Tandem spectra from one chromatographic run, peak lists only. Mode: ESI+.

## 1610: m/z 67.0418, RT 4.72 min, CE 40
m/z | 54.1016 | 56.2014 | 62.5306 | 67.0417
height | 33 | 36 | 42 | 100

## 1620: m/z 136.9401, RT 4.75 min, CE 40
m/z | 59.9524 | 126.8525
height | 91 | 100

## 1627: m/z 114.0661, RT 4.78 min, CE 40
m/z | 86.0712 | 114.0661
height | 15 | 100

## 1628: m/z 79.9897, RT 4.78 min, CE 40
m/z | 57.6931 | 59.7717
height | 100 | 82

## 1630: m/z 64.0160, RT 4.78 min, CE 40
m/z | 54.0776 | 54.4839 | 55.1102 | 56.2196 | 56.6705 | 57.9834 | 58.3175 | 59.3870 | 61.4312 | 64.0182
height | 80 | 84 | 97 | 83 | 88 | 77 | 88 | 82 | 83 | 100

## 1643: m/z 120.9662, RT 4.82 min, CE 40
m/z | 79.2722 | 83.4183 | 95.9248
height | 85 | 100 | 88

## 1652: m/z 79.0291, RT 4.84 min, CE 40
m/z | 52.0185 | 52.3184 | 63.7054 | 74.8891 | 79.0289
height | 100 | 4 | 3 | 3 | 13

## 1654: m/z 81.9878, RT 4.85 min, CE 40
m/z | 52.0373 | 54.0339 | 55.0373 | 63.8845
height | 23 | 25 | 100 | 19

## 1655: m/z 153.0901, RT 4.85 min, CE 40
m/z | 59.0606
height | 100

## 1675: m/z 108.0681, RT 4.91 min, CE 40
m/z | 54.6009 | 58.9396 | 59.2591 | 66.6916 | 69.1632 | 76.3200 | 77.3872
height | 72 | 82 | 100 | 87 | 100 | 87 | 89

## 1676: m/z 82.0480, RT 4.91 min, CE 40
m/z | 55.0374 | 72.1888 | 82.0482
height | 100 | 35 | 46

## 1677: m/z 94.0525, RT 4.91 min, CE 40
m/z | 53.0262 | 54.0342 | 61.9374 | 71.9808
height | 90 | 100 | 56 | 71

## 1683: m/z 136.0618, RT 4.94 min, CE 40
m/z | 119.0354 | 136.0617
height | 1 | 100

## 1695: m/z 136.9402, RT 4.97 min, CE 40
m/z | 56.0347 | 129.9333
height | 84 | 100

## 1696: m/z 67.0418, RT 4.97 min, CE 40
m/z | 53.7647 | 59.2838
height | 86 | 100

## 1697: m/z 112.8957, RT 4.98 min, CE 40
m/z | 51.0137 | 56.8981 | 112.8956
height | 10 | 9 | 100

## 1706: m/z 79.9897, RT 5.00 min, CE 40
m/z | 52.4226 | 69.7016
height | 99 | 100

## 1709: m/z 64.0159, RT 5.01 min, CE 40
m/z | 55.2363 | 64.0182
height | 64 | 100

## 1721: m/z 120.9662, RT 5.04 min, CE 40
m/z | 62.0898 | 69.4649 | 80.3527 | 83.2972
height | 82 | 95 | 100 | 90

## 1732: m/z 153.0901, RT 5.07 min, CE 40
m/z | 59.0606 | 141.6398
height | 100 | 3

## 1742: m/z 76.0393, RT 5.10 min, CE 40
m/z | 57.8013 | 58.0653 | 58.7501 | 63.5929
height | 43 | 100 | 47 | 50

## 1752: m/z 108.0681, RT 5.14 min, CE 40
m/z | 53.0058 | 65.6370 | 66.4912 | 78.2827
height | 92 | 100 | 100 | 96

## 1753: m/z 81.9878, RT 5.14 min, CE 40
m/z | 55.0374 | 65.6380 | 67.1287 | 72.2885 | 74.7259
height | 100 | 24 | 25 | 25 | 24

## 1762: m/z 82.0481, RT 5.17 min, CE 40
m/z | 54.0336 | 55.0373 | 82.0481
height | 33 | 100 | 57

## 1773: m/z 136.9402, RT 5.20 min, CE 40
m/z | 51.7130 | 53.2843 | 72.6818 | 87.9751 | 98.3640 | 111.6311
height | 85 | 77 | 77 | 89 | 89 | 100

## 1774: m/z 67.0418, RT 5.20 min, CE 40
m/z | 56.6465 | 63.6582 | 67.0414
height | 44 | 46 | 100

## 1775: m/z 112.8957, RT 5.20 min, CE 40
m/z | 55.9097 | 112.8956
height | 12 | 100

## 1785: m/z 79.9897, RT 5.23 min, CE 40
m/z | 60.9326 | 67.1412 | 71.3592 | 78.4095
height | 87 | 93 | 94 | 100

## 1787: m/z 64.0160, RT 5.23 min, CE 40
m/z | 51.2870 | 52.4072 | 52.6824 | 53.0264 | 53.6488 | 53.6878 | 57.1922 | 57.5048 | 60.7157 | 60.8669
height | 100 | 94 | 94 | 90 | 94 | 94 | 89 | 91 | 99 | 89

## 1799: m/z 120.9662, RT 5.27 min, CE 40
m/z | 53.3971 | 59.5734 | 64.7299 | 86.8305 | 115.0284
height | 85 | 93 | 89 | 98 | 100

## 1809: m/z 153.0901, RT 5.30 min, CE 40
m/z | 59.0606 | 105.9247 | 112.4395
height | 100 | 2 | 3

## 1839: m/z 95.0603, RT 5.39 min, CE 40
m/z | 53.8932 | 54.0342 | 57.8520 | 66.5838 | 69.7977 | 95.0605
height | 4 | 100 | 4 | 4 | 4 | 10

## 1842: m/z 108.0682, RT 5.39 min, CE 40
m/z | 55.5770 | 61.6450 | 74.1273 | 89.9965 | 93.6294
height | 82 | 90 | 95 | 93 | 100

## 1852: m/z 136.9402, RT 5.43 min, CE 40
m/z | 63.2989 | 67.5670
height | 95 | 100

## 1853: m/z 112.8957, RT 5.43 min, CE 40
m/z | 95.0605 | 112.8957
height | 17 | 100

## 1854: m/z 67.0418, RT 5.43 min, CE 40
m/z | 50.6280 | 54.2757 | 56.0197
height | 100 | 100 | 92

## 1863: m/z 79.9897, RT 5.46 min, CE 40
m/z | 51.5339 | 57.6457 | 59.8800 | 62.0754
height | 85 | 91 | 100 | 82

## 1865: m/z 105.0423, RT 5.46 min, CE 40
m/z | 51.4195 | 52.8533 | 54.5576 | 59.7365 | 64.0158 | 67.0661 | 93.3860
height | 38 | 38 | 39 | 41 | 100 | 43 | 45

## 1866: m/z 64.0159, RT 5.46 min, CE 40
m/z | 53.1368
height | 100

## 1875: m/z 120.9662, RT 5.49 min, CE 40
m/z | 51.2196 | 53.8372 | 65.5159 | 70.2898 | 81.1983 | 86.6790 | 100.0479 | 105.2498
height | 81 | 80 | 93 | 92 | 89 | 100 | 93 | 91

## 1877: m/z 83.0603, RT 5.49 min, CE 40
m/z | 54.9621 | 56.0498 | 74.6851
height | 38 | 100 | 53

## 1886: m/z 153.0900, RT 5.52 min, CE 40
m/z | 59.0606 | 61.7347 | 65.8476 | 72.8054 | 96.7392 | 106.5346
height | 100 | 2 | 2 | 2 | 2 | 2

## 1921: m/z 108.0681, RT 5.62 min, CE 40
m/z | 59.1790 | 60.3225 | 63.2195
height | 100 | 85 | 81

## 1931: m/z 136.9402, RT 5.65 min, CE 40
m/z | 50.9415 | 115.0087
height | 76 | 100

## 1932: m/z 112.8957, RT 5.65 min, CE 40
m/z | 62.9317 | 74.9958 | 79.1013 | 85.0758 | 95.0601 | 112.8957
height | 9 | 8 | 11 | 11 | 10 | 100

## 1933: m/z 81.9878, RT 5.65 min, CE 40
m/z | 51.0675 | 55.0374
height | 51 | 100

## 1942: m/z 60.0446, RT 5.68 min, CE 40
m/z | 51.0279 | 53.6486
height | 94 | 100

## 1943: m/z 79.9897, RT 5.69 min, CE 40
m/z | 50.0375 | 50.3706 | 55.0652
height | 86 | 80 | 100

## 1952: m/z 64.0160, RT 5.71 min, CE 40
m/z | 51.5115 | 56.2998 | 56.4212 | 58.7242 | 62.3617
height | 99 | 93 | 100 | 90 | 88

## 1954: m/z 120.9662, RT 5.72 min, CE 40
m/z | 51.6852 | 57.1077 | 57.4252 | 62.7787 | 71.4941 | 75.8102 | 81.4286 | 93.3220
height | 77 | 96 | 89 | 91 | 86 | 100 | 87 | 86

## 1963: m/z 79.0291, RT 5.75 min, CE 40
m/z | 52.0186 | 53.7396 | 55.7378 | 59.3206 | 67.1704 | 79.0292
height | 100 | 3 | 4 | 4 | 4 | 7

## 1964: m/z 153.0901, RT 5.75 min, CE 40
m/z | 59.0606 | 150.0027
height | 100 | 2

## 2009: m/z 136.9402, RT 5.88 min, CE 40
m/z | 51.3225
height | 100

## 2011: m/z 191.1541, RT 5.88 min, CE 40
m/z | 54.9764 | 111.8596 | 116.9904 | 123.1481 | 191.1541
height | 1 | 1 | 1 | 1 | 100

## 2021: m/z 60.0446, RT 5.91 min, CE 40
m/z | 50.1576
height | 100

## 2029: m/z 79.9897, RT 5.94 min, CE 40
m/z | 51.9264 | 64.6016 | 67.4959 | 71.4930 | 75.0889
height | 72 | 86 | 99 | 100 | 88

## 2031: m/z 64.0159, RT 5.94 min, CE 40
m/z | 50.4372 | 53.4393 | 59.1728 | 59.6888
height | 98 | 92 | 92 | 100

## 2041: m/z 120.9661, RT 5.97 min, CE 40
m/z | 52.1034 | 53.6783 | 86.5101
height | 100 | 89 | 86

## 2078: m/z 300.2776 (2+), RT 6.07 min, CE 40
m/z | 58.0654 | 89.0596 | 133.0859 | 140.1433 | 209.1509 | 321.2746 | 347.2897 | 348.2862 | 460.4163 | 486.4297
height | 100 | 10 | 3 | 39 | 3 | 7 | 6 | 7 | 6 | 4

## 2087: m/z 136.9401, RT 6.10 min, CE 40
m/z | 51.5738 | 77.2729 | 126.6249 | 129.4558 | 131.8486
height | 63 | 77 | 100 | 81 | 91

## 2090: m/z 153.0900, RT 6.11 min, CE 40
m/z | 59.0606
height | 100

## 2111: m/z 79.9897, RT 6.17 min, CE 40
m/z | 50.1845
height | 100

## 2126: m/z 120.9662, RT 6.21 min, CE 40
m/z | 59.0439 | 60.7236 | 104.9474
height | 85 | 100 | 96

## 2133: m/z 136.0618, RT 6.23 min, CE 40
m/z | 119.0353 | 136.0617
height | 2 | 100

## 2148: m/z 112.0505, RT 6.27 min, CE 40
m/z | 70.0649 | 95.0237 | 95.0602 | 112.0504
height | 7 | 14 | 6 | 100

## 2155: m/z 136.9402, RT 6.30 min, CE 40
m/z | 63.0770 | 100.8974 | 107.9315
height | 87 | 100 | 93

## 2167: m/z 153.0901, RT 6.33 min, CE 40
m/z | 59.0606
height | 100

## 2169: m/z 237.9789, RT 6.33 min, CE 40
m/z | 56.0802 | 80.9471 | 192.6536
height | 82 | 89 | 100

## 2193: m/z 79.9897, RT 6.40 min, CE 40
m/z | 50.5226 | 53.3305 | 53.4341 | 54.1806 | 58.0918 | 66.4254 | 70.4285
height | 69 | 85 | 70 | 82 | 91 | 100 | 92

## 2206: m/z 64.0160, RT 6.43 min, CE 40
m/z | 57.3704
height | 100

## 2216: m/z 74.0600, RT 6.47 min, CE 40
m/z | 58.0652
height | 100

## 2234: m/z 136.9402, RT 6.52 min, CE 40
m/z | 57.0890
height | 100

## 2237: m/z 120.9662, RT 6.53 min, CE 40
m/z | 60.9395 | 66.9537 | 76.2007 | 89.7374
height | 79 | 79 | 89 | 100

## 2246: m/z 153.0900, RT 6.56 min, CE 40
m/z | 59.0606
height | 100

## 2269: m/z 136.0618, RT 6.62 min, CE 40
m/z | 119.0351 | 136.0617
height | 2 | 100

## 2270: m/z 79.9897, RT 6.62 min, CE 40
m/z | 50.1035 | 51.2935 | 52.3166
height | 100 | 85 | 89

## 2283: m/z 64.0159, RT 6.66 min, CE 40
m/z | 52.7868 | 56.0205 | 60.4430 | 61.8741
height | 100 | 84 | 92 | 83

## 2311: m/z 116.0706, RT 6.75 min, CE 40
m/z | 70.0652 | 116.0705
height | 100 | 26

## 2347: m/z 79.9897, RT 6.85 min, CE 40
m/z | 65.6172 | 66.3353 | 68.0076 | 68.7284 | 70.9733 | 73.0954
height | 98 | 93 | 100 | 83 | 84 | 90

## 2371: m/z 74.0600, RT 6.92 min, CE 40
m/z | 58.0653
height | 100

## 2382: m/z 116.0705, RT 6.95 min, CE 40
m/z | 70.0652 | 116.0705
height | 100 | 29

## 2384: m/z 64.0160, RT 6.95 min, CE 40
m/z | 50.5961 | 57.5074
height | 98 | 100

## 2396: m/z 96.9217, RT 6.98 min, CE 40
m/z | 56.1074 | 76.2424 | 96.9216
height | 26 | 29 | 100

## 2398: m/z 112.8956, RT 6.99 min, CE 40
m/z | 70.0651 | 74.0904 | 80.0292 | 112.8956
height | 11 | 9 | 9 | 100

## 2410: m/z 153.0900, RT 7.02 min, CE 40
m/z | 59.0606
height | 100

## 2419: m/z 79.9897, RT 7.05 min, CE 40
m/z | 50.6819 | 61.4347
height | 86 | 100

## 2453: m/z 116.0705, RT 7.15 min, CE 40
m/z | 70.0652 | 116.0705
height | 100 | 30

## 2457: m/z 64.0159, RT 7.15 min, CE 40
m/z | 55.9641
height | 100

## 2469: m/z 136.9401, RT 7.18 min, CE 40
m/z | 53.4396 | 57.1026 | 61.6967 | 115.5892
height | 76 | 73 | 77 | 100

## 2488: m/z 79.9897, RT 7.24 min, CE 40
m/z | 62.6828
height | 100

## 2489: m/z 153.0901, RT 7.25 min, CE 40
m/z | 59.0606
height | 100

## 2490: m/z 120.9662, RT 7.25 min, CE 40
m/z | 75.0629 | 77.4538 | 80.3715 | 112.0761
height | 85 | 90 | 99 | 100

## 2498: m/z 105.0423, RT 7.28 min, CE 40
m/z | 54.6216 | 56.0298 | 64.0159 | 71.8633 | 78.6342 | 97.1890
height | 31 | 39 | 100 | 43 | 42 | 38

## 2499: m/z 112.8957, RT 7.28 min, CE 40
m/z | 85.0760 | 86.8933 | 95.0606 | 112.8956
height | 11 | 9 | 14 | 100

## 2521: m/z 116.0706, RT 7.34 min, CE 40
m/z | 70.0652 | 116.0706
height | 100 | 26

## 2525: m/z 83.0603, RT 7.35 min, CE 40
m/z | 55.4514 | 56.0497 | 64.4020
height | 20 | 100 | 23

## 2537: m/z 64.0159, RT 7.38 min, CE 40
m/z | 54.9837
height | 100

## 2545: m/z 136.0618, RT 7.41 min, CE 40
m/z | 119.0352 | 136.0617
height | 1 | 100

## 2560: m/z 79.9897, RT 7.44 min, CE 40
m/z | 58.9193 | 59.4213 | 69.7935
height | 99 | 82 | 100

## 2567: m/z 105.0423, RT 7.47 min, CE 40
m/z | 64.0160 | 66.5271
height | 100 | 46

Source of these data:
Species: Homo sapiens
Instrument: Thermo Q Exactive Plus Orbitrap
Clinical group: glioblastoma
Material: tumor-infiltrating myeloid cells
Sample: chromatography: HILIC; Water''s Xbridge amide (100 x 3mm, 3.5 um); treatment: Tumor
Data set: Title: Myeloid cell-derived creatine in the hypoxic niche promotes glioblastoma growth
